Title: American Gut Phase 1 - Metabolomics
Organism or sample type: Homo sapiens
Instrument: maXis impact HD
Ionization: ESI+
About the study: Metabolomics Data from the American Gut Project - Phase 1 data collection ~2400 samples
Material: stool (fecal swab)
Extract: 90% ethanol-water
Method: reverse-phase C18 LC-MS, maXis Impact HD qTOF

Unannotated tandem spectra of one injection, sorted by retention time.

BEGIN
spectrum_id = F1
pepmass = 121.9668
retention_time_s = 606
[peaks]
1. (103.9539) 38
2. (121.9651) 1000
END

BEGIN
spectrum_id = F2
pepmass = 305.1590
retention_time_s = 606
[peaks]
1. (80.9464) 55
2. (87.9777) 53
3. (104.0090) 50
4. (155.9697) 38
5. (168.0416) 132
6. (170.0286) 91
7. (190.0113) 91
8. (191.0187) 74
9. (193.9872) 40
10. (213.2375) 106
11. (222.9778) 45
12. (248.1156) 46
13. (303.3133) 41
14. (305.1573) 1000
END

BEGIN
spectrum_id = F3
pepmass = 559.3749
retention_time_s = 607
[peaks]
1. (87.0427) 173
2. (184.8922) 96
3. (226.9526) 82
4. (269.0402) 71
5. (330.8439) 77
6. (375.4352) 77
7. (443.1388) 85
8. (488.9453) 90
9. (512.4067) 82
10. (515.3099) 110
11. (556.0439) 85
12. (556.3701) 121
13. (557.5765) 85
14. (559.3773) 1000
END

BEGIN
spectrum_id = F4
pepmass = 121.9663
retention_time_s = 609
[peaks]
1. (95.0596) 70
2. (103.9560) 152
3. (121.9649) 1000
END

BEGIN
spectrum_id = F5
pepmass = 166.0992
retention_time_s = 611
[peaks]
1. (83.0612) 50
2. (112.0598) 50
3. (124.0854) 687
4. (125.0694) 44
5. (125.0833) 65
6. (148.0872) 82
7. (149.0665) 53
8. (166.0971) 1000
END

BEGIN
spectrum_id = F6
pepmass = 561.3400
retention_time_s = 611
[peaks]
1. (175.1484) 64
2. (226.9543) 58
3. (310.3166) 62
4. (325.1133) 56
5. (331.9500) 50
6. (411.2242) 54
7. (417.2046) 50
8. (513.3896) 68
9. (517.0460) 58
10. (557.4907) 54
11. (558.4028) 58
12. (559.2530) 112
13. (559.3784) 1000
14. (559.5173) 514
END

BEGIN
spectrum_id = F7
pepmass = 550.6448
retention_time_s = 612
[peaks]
1. (121.0891) 250
2. (184.8877) 306
3. (190.0165) 226
4. (216.9305) 459
5. (226.9560) 258
6. (233.9886) 226
7. (264.2707) 339
8. (298.3431) 540
9. (352.9008) 226
10. (480.3150) 444
11. (481.3345) 379
12. (534.5026) 387
13. (547.2765) 282
14. (548.5281) 1000
END

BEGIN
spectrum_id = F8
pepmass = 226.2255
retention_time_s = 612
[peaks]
1. (80.9473) 72
2. (90.9757) 1000
3. (111.0803) 84
4. (156.9800) 81
5. (157.9828) 63
6. (158.9657) 301
7. (184.0287) 54
8. (184.2079) 193
9. (184.9833) 69
10. (207.1406) 87
END

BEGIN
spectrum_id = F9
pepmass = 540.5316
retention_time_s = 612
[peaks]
1. (109.0988) 116
2. (126.1241) 95
3. (133.0833) 81
4. (223.9517) 86
5. (256.2606) 327
6. (274.2708) 84
7. (282.2841) 138
8. (284.2969) 262
9. (299.3027) 130
10. (404.9756) 124
11. (522.5320) 297
12. (523.5322) 278
13. (537.2591) 108
14. (540.5374) 1000
END

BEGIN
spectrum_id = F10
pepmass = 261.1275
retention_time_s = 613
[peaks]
1. (101.0577) 71
2. (126.0264) 60
3. (173.0784) 69
4. (261.1297) 1000
END

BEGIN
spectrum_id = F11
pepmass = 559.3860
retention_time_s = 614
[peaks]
1. (80.9437) 109
2. (90.9758) 95
3. (155.1446) 116
4. (165.0895) 170
5. (167.1119) 105
6. (203.1254) 269
7. (226.9533) 95
8. (331.3132) 102
9. (463.1883) 122
10. (515.3189) 150
11. (543.5157) 102
12. (557.0145) 180
13. (557.3708) 122
14. (559.3798) 1000
END

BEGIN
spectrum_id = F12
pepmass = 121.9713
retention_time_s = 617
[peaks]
1. (98.9481) 1000
END

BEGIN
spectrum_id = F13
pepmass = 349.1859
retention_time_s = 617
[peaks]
1. (80.9481) 119
2. (93.0330) 54
3. (196.9695) 58
4. (203.1070) 75
5. (302.2833) 75
6. (309.0939) 102
7. (347.1794) 251
8. (347.3182) 159
9. (349.1862) 1000
END

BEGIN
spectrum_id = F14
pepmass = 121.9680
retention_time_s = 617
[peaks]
1. (98.9480) 26
2. (121.9647) 1000
END

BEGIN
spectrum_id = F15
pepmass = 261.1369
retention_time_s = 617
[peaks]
1. (90.9805) 1000
2. (163.0398) 718
3. (177.0895) 795
4. (220.1541) 462
5. (259.2828) 513
END

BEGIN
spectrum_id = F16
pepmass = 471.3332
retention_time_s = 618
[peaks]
1. (163.1516) 62
2. (206.0741) 91
3. (254.0555) 56
4. (305.1573) 54
5. (316.8402) 64
6. (321.8620) 67
7. (413.1599) 59
8. (414.9842) 78
9. (422.9966) 99
10. (468.1848) 59
11. (468.4235) 158
12. (469.3328) 54
13. (469.4272) 139
14. (471.3299) 1000
END

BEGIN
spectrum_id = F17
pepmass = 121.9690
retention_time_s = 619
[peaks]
1. (83.0612) 35
2. (98.9470) 57
3. (105.0718) 46
4. (121.9660) 1000
END

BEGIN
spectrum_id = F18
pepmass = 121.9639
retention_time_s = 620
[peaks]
1. (121.0729) 44
2. (121.9647) 1000
3. (122.0720) 84
4. (122.0942) 186
END

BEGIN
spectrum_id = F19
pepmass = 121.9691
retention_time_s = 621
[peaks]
1. (90.9241) 25
2. (103.9518) 34
3. (121.9664) 1000
END

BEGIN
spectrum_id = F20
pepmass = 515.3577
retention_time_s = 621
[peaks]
1. (162.9973) 66
2. (202.9974) 80
3. (205.1128) 68
4. (218.8655) 56
5. (233.0309) 80
6. (277.0282) 80
7. (308.9596) 97
8. (348.1754) 56
9. (428.0755) 58
10. (468.4284) 85
11. (469.9715) 83
12. (512.5092) 131
13. (513.4100) 61
14. (515.3572) 1000
END

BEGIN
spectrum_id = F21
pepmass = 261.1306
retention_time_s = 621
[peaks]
1. (89.0606) 52
2. (90.9747) 123
3. (110.0661) 44
4. (160.0763) 48
5. (163.0743) 56
6. (177.0667) 56
7. (204.1042) 50
8. (259.1223) 44
9. (261.1295) 1000
END

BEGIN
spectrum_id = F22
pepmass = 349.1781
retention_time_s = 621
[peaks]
1. (80.9460) 489
2. (131.0473) 556
3. (171.9571) 533
4. (175.0338) 378
5. (206.0800) 378
6. (217.1105) 622
7. (221.1083) 444
8. (227.2085) 1000
9. (230.9902) 533
10. (268.0625) 489
11. (347.1343) 400
12. (347.1768) 444
13. (347.2161) 400
14. (347.3377) 622
END

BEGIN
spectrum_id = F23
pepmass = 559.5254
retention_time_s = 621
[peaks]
1. (153.0039) 685
2. (156.9838) 611
3. (200.9591) 593
4. (218.0813) 704
5. (223.2163) 556
6. (226.9470) 741
7. (268.9775) 630
8. (348.9865) 667
9. (479.7094) 852
10. (511.4218) 741
11. (517.0204) 630
12. (556.3089) 649
13. (557.4229) 1000
14. (557.5717) 852
END

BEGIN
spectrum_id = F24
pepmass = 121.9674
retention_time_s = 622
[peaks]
1. (121.9652) 1000
2. (122.0728) 121
3. (122.0966) 402
END

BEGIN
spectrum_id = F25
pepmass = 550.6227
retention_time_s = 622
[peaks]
1. (119.0864) 406
2. (127.0351) 406
3. (298.3488) 562
4. (332.8919) 547
5. (365.8979) 375
6. (479.3259) 812
7. (481.2741) 547
8. (525.5153) 688
9. (527.2809) 500
10. (540.3393) 438
11. (547.3967) 391
12. (548.3215) 672
13. (548.3755) 579
14. (548.5202) 1000
END

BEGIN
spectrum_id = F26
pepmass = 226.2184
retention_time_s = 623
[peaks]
1. (90.9757) 1000
2. (125.1327) 67
3. (152.0845) 83
4. (158.9652) 419
5. (183.1816) 42
6. (201.9698) 69
7. (226.2148) 347
END

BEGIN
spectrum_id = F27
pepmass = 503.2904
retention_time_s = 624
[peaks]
1. (90.9750) 116
2. (233.0253) 109
3. (255.1109) 88
4. (278.1975) 69
5. (293.2996) 116
6. (300.1268) 66
7. (365.1407) 91
8. (365.2184) 75
9. (409.1656) 91
10. (423.0058) 66
11. (437.1989) 144
12. (457.2821) 172
13. (501.3381) 103
14. (503.2849) 1000
END

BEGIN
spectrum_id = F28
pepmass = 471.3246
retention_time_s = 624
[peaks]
1. (104.0090) 61
2. (105.0099) 46
3. (119.0842) 53
4. (170.0225) 51
5. (233.0292) 51
6. (257.0474) 67
7. (364.3838) 55
8. (392.8389) 59
9. (429.0085) 48
10. (434.3207) 53
11. (454.9550) 51
12. (468.4279) 91
13. (469.4315) 76
14. (471.3315) 1000
END

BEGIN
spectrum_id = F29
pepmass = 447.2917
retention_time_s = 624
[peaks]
1. (103.9836) 69
2. (121.0946) 75
3. (144.9953) 94
4. (319.0128) 127
5. (353.2322) 77
6. (399.2405) 86
7. (400.0486) 72
8. (400.2458) 119
9. (405.0470) 75
10. (445.1404) 130
11. (445.1832) 116
12. (445.2436) 1000
13. (445.3195) 174
14. (447.2892) 144
END

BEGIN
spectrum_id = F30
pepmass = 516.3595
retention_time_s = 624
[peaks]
1. (162.9985) 147
2. (164.9161) 192
3. (188.1075) 128
4. (275.2751) 160
5. (348.9807) 167
6. (406.0048) 135
7. (421.9118) 154
8. (446.9755) 147
9. (475.0051) 276
10. (508.4718) 231
11. (514.3877) 192
12. (514.4690) 250
13. (514.5379) 231
14. (516.3610) 1000
END

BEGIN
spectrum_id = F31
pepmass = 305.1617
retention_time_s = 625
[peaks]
1. (91.0522) 1000
2. (104.0072) 566
3. (168.0358) 604
4. (170.0282) 604
5. (190.0212) 830
6. (212.2150) 453
7. (212.2407) 491
8. (260.9488) 321
9. (303.1348) 849
END

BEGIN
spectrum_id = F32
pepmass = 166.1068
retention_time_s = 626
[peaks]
1. (81.0467) 69
2. (107.0518) 62
3. (124.0861) 1000
4. (125.0698) 129
5. (148.0919) 56
6. (149.1090) 71
7. (150.0618) 40
END

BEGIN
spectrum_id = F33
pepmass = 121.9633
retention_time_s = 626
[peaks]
1. (95.0496) 53
2. (103.5899) 53
3. (121.9660) 1000
END

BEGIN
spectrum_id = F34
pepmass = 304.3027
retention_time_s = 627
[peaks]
1. (91.0558) 199
2. (104.0096) 112
3. (147.0134) 105
4. (159.9687) 84
5. (168.0346) 164
6. (190.0196) 133
7. (202.1130) 80
8. (212.2402) 164
9. (213.2287) 94
10. (217.9796) 105
11. (243.1168) 84
12. (264.1875) 115
13. (302.3029) 147
14. (304.2999) 1000
END

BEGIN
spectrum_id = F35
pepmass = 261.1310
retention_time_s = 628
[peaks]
1. (90.9759) 33
2. (120.0779) 50
3. (149.0560) 52
4. (158.9575) 49
5. (158.9766) 55
6. (188.0947) 45
7. (203.1089) 55
8. (216.0699) 36
9. (261.1291) 1000
END

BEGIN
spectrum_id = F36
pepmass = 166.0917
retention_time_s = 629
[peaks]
1. (82.0249) 45
2. (84.0429) 54
3. (107.0629) 50
4. (121.0765) 41
5. (123.0750) 51
6. (124.0862) 1000
7. (125.0753) 104
8. (149.0757) 46
9. (150.0686) 87
END

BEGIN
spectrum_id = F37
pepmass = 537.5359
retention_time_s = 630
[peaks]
1. (190.9812) 52
2. (256.2634) 106
3. (281.2911) 90
4. (282.2793) 1000
5. (283.2804) 332
6. (284.2648) 50
7. (299.3086) 358
8. (300.3109) 59
9. (310.3040) 95
10. (346.2723) 61
11. (386.1864) 50
12. (467.2681) 48
13. (534.3635) 70
14. (537.5406) 505
END

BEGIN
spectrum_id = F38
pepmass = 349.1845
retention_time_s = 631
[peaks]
1. (186.9513) 81
2. (223.0879) 43
3. (270.0574) 45
4. (282.9803) 45
5. (309.0830) 62
6. (331.2206) 103
7. (347.1658) 65
8. (349.1862) 1000
END
